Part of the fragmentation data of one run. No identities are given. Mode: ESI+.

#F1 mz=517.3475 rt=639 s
66.993 | 0.034
68.007 | 0.031
90.977 | 0.188
161.996 | 0.040
309.206 | 0.064
369.152 | 0.034
419.016 | 0.031
449.360 | 1.000
450.367 | 0.078

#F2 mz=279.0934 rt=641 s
68.913 | 0.043
80.949 | 0.191
84.960 | 0.412
105.137 | 0.034
149.023 | 1.000
158.928 | 0.271
168.917 | 0.031
176.939 | 0.236
186.924 | 0.164
193.094 | 0.032
201.047 | 0.271
203.905 | 0.042
204.935 | 0.157
214.920 | 0.039
219.057 | 0.701
220.061 | 0.054
232.930 | 0.159
250.941 | 0.041
259.722 | 0.040
279.093 | 0.525

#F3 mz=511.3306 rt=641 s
90.977 | 0.067
167.001 | 0.049
185.012 | 0.367
203.023 | 1.000
217.039 | 0.090
220.935 | 0.020
221.034 | 0.338
325.169 | 0.277
343.179 | 0.867
344.184 | 0.088
357.195 | 0.065
361.190 | 0.074

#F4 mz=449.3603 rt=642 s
90.977 | 0.017
169.047 | 0.019
309.204 | 0.338
310.207 | 0.024
449.361 | 1.000

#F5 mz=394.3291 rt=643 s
50.446 | 0.079
57.379 | 0.067
59.195 | 0.070
61.425 | 0.070
62.493 | 0.082
80.948 | 0.070
81.167 | 0.078
91.484 | 0.077
132.974 | 0.083
173.519 | 1.000
173.529 | 0.338
202.600 | 0.081

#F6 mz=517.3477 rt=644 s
90.978 | 0.280
147.953 | 0.049
158.965 | 0.059
218.199 | 0.053
282.213 | 0.049
309.205 | 0.092
449.361 | 1.000
450.365 | 0.086

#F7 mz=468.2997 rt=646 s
376.289 | 0.588
377.296 | 0.069
394.300 | 1.000
395.306 | 0.073
408.316 | 0.021
422.294 | 0.163

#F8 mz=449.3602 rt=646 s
90.977 | 0.029
309.204 | 0.351
310.208 | 0.029
449.360 | 1.000

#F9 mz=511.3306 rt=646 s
90.977 | 0.126
167.002 | 0.022
185.012 | 0.335
203.023 | 1.000
204.026 | 0.023
217.039 | 0.103
220.934 | 0.032
221.034 | 0.276
325.169 | 0.228
343.179 | 0.965
344.184 | 0.071
357.195 | 0.042
361.189 | 0.106

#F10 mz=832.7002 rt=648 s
90.977 | 0.039
140.040 | 0.021
153.173 | 0.026
176.181 | 0.022
208.028 | 0.023
220.936 | 0.087
288.922 | 0.269
360.300 | 0.034
360.324 | 1.000
361.329 | 0.104
382.971 | 0.026
406.330 | 0.607
407.335 | 0.041
449.364 | 0.029
478.062 | 0.025
487.121 | 0.028
590.420 | 0.028
604.204 | 0.026

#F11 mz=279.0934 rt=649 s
80.948 | 0.299
84.960 | 0.486
102.033 | 0.049
149.024 | 1.000
158.928 | 0.461
176.939 | 0.263
184.919 | 0.038
186.924 | 0.207
201.048 | 0.219
204.935 | 0.239
214.918 | 0.059
219.057 | 0.823
232.930 | 0.206
250.940 | 0.042
279.093 | 0.702

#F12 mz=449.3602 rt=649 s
61.946 | 0.008
70.037 | 0.009
72.929 | 0.009
72.961 | 0.008
90.977 | 0.046
136.181 | 0.009
203.075 | 0.009
233.882 | 0.008
275.112 | 0.008
281.091 | 0.010
309.204 | 0.341
310.210 | 0.014
325.956 | 0.008
379.674 | 0.009
449.361 | 1.000

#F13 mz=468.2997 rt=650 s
165.205 | 0.031
179.070 | 0.031
376.289 | 0.590
394.300 | 1.000
395.307 | 0.055
422.298 | 0.159

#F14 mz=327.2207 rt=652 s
99.908 | 0.044
137.912 | 0.056
215.030 | 0.044
295.198 | 0.272
313.205 | 1.000
327.223 | 0.046

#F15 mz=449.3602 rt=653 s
78.932 | 0.013
90.977 | 0.064
131.090 | 0.013
132.950 | 0.013
143.874 | 0.013
164.924 | 0.015
166.984 | 0.013
221.865 | 0.013
247.116 | 0.012
309.204 | 0.379
449.360 | 1.000

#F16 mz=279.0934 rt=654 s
56.948 | 0.040
74.984 | 0.041
80.949 | 0.251
84.960 | 0.399
149.024 | 1.000
158.928 | 0.386
176.939 | 0.291
186.924 | 0.182
201.048 | 0.239
204.935 | 0.199
219.057 | 0.967
232.930 | 0.069
279.094 | 0.613

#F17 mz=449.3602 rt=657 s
57.075 | 0.014
90.977 | 0.102
111.114 | 0.016
167.110 | 0.016
287.239 | 0.016
306.027 | 0.018
309.204 | 0.320
435.753 | 0.019
449.360 | 1.000

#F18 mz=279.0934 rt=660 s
80.948 | 0.235
84.049 | 0.033
84.960 | 0.325
94.955 | 0.029
149.023 | 1.000
158.928 | 0.325
176.939 | 0.226
186.924 | 0.073
201.048 | 0.209
203.904 | 0.051
204.935 | 0.195
219.057 | 0.679
232.930 | 0.151
250.941 | 0.046
279.094 | 0.595

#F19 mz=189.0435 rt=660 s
82.009 | 0.036
84.960 | 1.000
92.902 | 0.035
92.950 | 0.057
102.971 | 0.068

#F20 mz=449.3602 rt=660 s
56.004 | 0.022
74.109 | 0.021
77.108 | 0.024
90.977 | 0.125
183.118 | 0.020
257.219 | 0.023
309.204 | 0.409
382.371 | 0.026
449.361 | 1.000

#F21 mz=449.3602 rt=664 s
51.962 | 0.024
90.977 | 0.106
140.153 | 0.024
309.203 | 0.240
449.360 | 1.000

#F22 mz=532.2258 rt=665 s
55.912 | 0.040
95.086 | 0.076
96.080 | 0.045
111.864 | 0.040
117.032 | 0.059
161.133 | 0.046
203.769 | 0.046
248.298 | 0.048
278.004 | 0.047
306.254 | 0.047
318.884 | 0.049
319.301 | 0.061
358.309 | 1.000
359.313 | 0.072
360.327 | 0.237
376.322 | 0.074
396.670 | 0.053
404.317 | 0.057

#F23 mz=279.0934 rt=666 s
80.949 | 0.215
84.960 | 0.452
90.977 | 0.043
123.846 | 0.035
149.023 | 1.000
158.928 | 0.364
176.940 | 0.242
186.924 | 0.169
194.951 | 0.048
201.046 | 0.261
204.934 | 0.290
214.919 | 0.050
219.057 | 0.883
222.945 | 0.044
232.930 | 0.158
279.093 | 0.643

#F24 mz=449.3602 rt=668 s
71.051 | 0.029
90.977 | 0.156
156.035 | 0.032
309.204 | 0.363
335.358 | 0.032
358.080 | 0.033
382.444 | 0.040
426.953 | 0.030
449.360 | 1.000

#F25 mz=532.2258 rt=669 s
86.930 | 0.136
90.977 | 0.259
113.863 | 0.122
142.895 | 0.141
358.308 | 1.000
360.326 | 0.203
366.712 | 0.141
468.262 | 0.138

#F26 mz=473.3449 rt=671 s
82.084 | 0.020
90.977 | 0.038
150.044 | 0.019
187.162 | 0.022
187.799 | 0.020
339.891 | 0.020
343.134 | 0.040
473.345 | 1.000

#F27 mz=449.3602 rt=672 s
72.967 | 0.030
90.977 | 0.212
158.965 | 0.047
175.786 | 0.035
194.220 | 0.032
309.204 | 0.317
310.207 | 0.033
328.398 | 0.031
377.921 | 0.036
378.309 | 0.040
449.360 | 1.000

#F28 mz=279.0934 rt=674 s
57.926 | 0.035
80.949 | 0.303
84.960 | 0.525
107.978 | 0.038
149.023 | 1.000
156.155 | 0.036
158.928 | 0.423
176.939 | 0.315
186.924 | 0.198
201.048 | 0.233
203.904 | 0.043
204.933 | 0.283
214.919 | 0.042
219.057 | 0.942
222.945 | 0.079
232.929 | 0.260
279.094 | 0.627

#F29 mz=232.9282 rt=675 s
70.606 | 0.050
70.608 | 0.052
84.960 | 0.321
91.828 | 0.047
102.974 | 0.050
104.695 | 0.053
114.821 | 0.047
125.762 | 0.046
126.756 | 0.041
173.519 | 1.000
173.529 | 0.328
226.776 | 0.053

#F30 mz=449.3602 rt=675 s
90.975 | 0.031
90.977 | 0.171
92.112 | 0.029
127.893 | 0.028
192.197 | 0.031
270.316 | 0.026
309.204 | 0.348
412.473 | 0.028
419.453 | 0.026
442.788 | 0.025
449.361 | 1.000

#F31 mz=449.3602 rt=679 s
90.977 | 0.172
123.951 | 0.029
147.122 | 0.029
166.110 | 0.024
309.204 | 0.378
449.360 | 1.000

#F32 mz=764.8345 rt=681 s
57.000 | 0.040
90.977 | 0.211
138.097 | 0.039
220.935 | 0.409
226.953 | 0.058
288.922 | 1.000
333.848 | 0.046
483.008 | 0.040
568.847 | 0.043

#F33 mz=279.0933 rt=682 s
58.967 | 0.036
73.915 | 0.054
80.949 | 0.253
84.960 | 0.530
90.977 | 0.047
149.024 | 0.958
158.928 | 0.505
176.939 | 0.394
186.924 | 0.244
201.048 | 0.257
203.904 | 0.054
204.934 | 0.395
213.101 | 0.042
214.036 | 0.059
219.057 | 1.000
232.930 | 0.272
277.038 | 0.045
279.094 | 0.812

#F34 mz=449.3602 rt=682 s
90.977 | 0.119
217.793 | 0.026
273.197 | 0.025
309.204 | 0.426
310.208 | 0.033
315.390 | 0.025
426.797 | 0.025
449.361 | 1.000

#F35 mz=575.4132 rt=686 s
63.934 | 0.031
76.956 | 0.008
85.964 | 0.007
90.977 | 0.018
431.343 | 0.007
472.399 | 0.008
524.735 | 0.008
575.414 | 1.000

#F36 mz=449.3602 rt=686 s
74.947 | 0.018
90.977 | 0.071
93.023 | 0.018
172.850 | 0.017
206.265 | 0.018
209.752 | 0.018
309.204 | 0.396
362.684 | 0.018
449.360 | 1.000

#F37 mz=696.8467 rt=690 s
57.978 | 0.073
68.030 | 0.064
79.002 | 0.061
85.890 | 0.064
90.977 | 0.328
91.014 | 0.092
144.058 | 0.060
192.990 | 0.071
220.935 | 0.615
221.248 | 0.063
288.922 | 0.970
318.207 | 0.062
360.323 | 1.000
416.376 | 0.066
449.746 | 0.062
450.080 | 0.064
451.017 | 0.067
513.841 | 0.077
677.681 | 0.066

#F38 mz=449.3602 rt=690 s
90.977 | 0.061
168.798 | 0.016
196.099 | 0.015
309.204 | 0.299
310.210 | 0.021
319.828 | 0.015
358.680 | 0.015
449.361 | 1.000

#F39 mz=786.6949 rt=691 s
76.887 | 0.029
80.978 | 0.028
119.962 | 0.028
139.950 | 0.028
165.178 | 0.030
309.207 | 0.031
352.785 | 0.031
449.328 | 0.066
449.361 | 1.000
450.368 | 0.071
678.398 | 0.033

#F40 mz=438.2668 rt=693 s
90.977 | 0.074
117.035 | 0.049
121.004 | 0.049
135.963 | 0.067
168.797 | 0.048
172.007 | 0.106
174.918 | 0.055
182.028 | 0.078
182.886 | 0.055
186.022 | 0.185
193.783 | 0.049
200.038 | 0.070
200.086 | 0.055
256.101 | 0.054
314.774 | 0.048
378.322 | 1.000
379.327 | 0.102
396.333 | 0.562
406.317 | 0.350
408.255 | 0.347
410.272 | 0.621

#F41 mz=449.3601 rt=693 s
83.898 | 0.016
87.863 | 0.016
90.977 | 0.072
96.967 | 0.018
194.220 | 0.020
201.772 | 0.017
232.289 | 0.019
241.098 | 0.015
309.203 | 0.316
327.919 | 0.018
388.809 | 0.016
413.090 | 0.017
449.361 | 1.000

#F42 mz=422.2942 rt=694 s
84.959 | 0.082
374.273 | 0.049
376.289 | 0.528
377.292 | 0.053
392.284 | 0.064
394.300 | 1.000
395.303 | 0.106
408.315 | 0.032
412.310 | 0.021

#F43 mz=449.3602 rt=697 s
50.923 | 0.024
88.912 | 0.025
90.977 | 0.050
102.907 | 0.032
309.204 | 0.320
310.210 | 0.031
369.049 | 0.028
387.474 | 0.027
444.832 | 0.026
449.361 | 1.000

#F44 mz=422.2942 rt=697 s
84.960 | 0.084
374.273 | 0.049
376.289 | 0.538
377.293 | 0.051
392.285 | 0.060
394.256 | 0.025
394.272 | 0.023
394.300 | 1.000
395.303 | 0.119
408.315 | 0.050
412.313 | 0.020

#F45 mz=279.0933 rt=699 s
54.082 | 0.038
80.948 | 0.321
84.960 | 0.396
86.022 | 0.036
149.024 | 1.000
157.898 | 0.050
158.928 | 0.505
175.909 | 0.051
176.940 | 0.216
186.924 | 0.175
194.950 | 0.034
201.048 | 0.205
204.925 | 0.037
204.934 | 0.261
219.057 | 0.765
232.930 | 0.149
250.941 | 0.081
268.751 | 0.043
279.094 | 0.616

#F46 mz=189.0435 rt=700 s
54.988 | 0.033
67.079 | 0.038
84.960 | 1.000
92.950 | 0.051
102.971 | 0.143
175.036 | 0.034

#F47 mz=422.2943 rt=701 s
84.960 | 0.066
90.977 | 0.033
156.955 | 0.021
203.794 | 0.021
314.864 | 0.021
322.704 | 0.023
352.722 | 0.024
374.277 | 0.036
376.289 | 0.477
377.295 | 0.032
392.287 | 0.071
394.300 | 1.000
395.305 | 0.082
408.317 | 0.033

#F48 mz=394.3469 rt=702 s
114.939 | 0.045
114.972 | 0.054
115.993 | 0.045
156.010 | 0.042
156.941 | 0.044
164.895 | 0.049
394.347 | 1.000

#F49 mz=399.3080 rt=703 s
55.069 | 0.077
56.031 | 0.074
63.064 | 0.091
68.073 | 0.077
79.978 | 0.090
80.948 | 0.139
190.171 | 0.084
232.930 | 0.113
282.127 | 0.081
359.087 | 0.099
399.309 | 1.000

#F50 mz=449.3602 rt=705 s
83.055 | 0.046
90.977 | 0.078
145.869 | 0.045
154.982 | 0.042
309.206 | 0.325
414.889 | 0.050
422.333 | 0.059
449.361 | 1.000

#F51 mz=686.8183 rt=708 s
69.089 | 0.215
90.977 | 1.000
106.931 | 0.252
157.994 | 0.255
162.122 | 0.221
188.870 | 0.216
220.936 | 0.311
261.185 | 0.236
270.975 | 0.229
288.923 | 0.249
292.337 | 0.285
316.732 | 0.256
402.714 | 0.261
436.188 | 0.233
447.418 | 0.281

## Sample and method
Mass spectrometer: Thermo Fusion
Material: metabolite standards
Run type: standard
Data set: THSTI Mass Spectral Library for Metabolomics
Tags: metabolomics, standards
